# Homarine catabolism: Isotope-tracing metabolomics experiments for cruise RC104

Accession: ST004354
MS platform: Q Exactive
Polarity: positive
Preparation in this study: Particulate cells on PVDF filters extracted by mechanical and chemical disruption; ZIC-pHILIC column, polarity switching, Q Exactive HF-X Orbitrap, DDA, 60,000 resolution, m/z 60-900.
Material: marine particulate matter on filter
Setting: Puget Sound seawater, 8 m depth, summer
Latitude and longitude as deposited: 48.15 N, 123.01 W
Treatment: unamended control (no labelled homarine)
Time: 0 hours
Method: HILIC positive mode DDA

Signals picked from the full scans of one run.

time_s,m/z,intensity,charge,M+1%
386,285.1998,2.3e4,-,-
386,298.1505,8.9e3,-,-
386,240.1704,8.2e3,-,-
387,315.3002,1.5e4,-,-
387,253.0928,9.7e3,-,-
387,202.1800,8.6e3,-,-
389,344.2984,8.0e3,-,-
389,190.1436,6.8e3,-,-
389,123.0554,6.1e3,-,-
389,193.1586,6.1e3,-,-
390,112.0620,1.6e4,-,-
390,154.0861,1.1e4,-,-
390,272.1423,7.0e3,-,-
390,371.3627,6.5e3,-,-
390,210.0581,6.3e3,-,-
392,142.0516,1.1e4,-,-
392,245.0952,8.0e3,-,-
392,275.0747,7.3e3,-,-
392,99.0920,7.0e3,-,-
393,218.1385,1.4e4,-,-
393,203.1066,6.1e3,-,-
395,164.0351,8.2e3,-,-
395,150.0266,7.4e3,-,-
395,217.1069,7.3e3,-,-
395,240.8841,7.0e3,-,-
395,228.1229,6.0e3,-,-
396,181.9856,8.6e3,-,-
396,201.0177,6.1e3,-,-
396,107.0494,6.0e3,-,-
398,124.0412,3.3e4,-,-
398,192.1228,9.7e3,-,-
398,306.1807,7.7e3,-,-
398,144.0807,7.1e3,-,-
399,215.0890,1.3e4,-,-
399,157.1698,9.3e3,-,-
399,103.0505,8.7e3,-,-
400,103.0546,2.0e4,-,-
400,225.9366,1.5e4,-,-
402,162.0759,2.0e4,-,-
402,258.9289,9.7e3,-,-
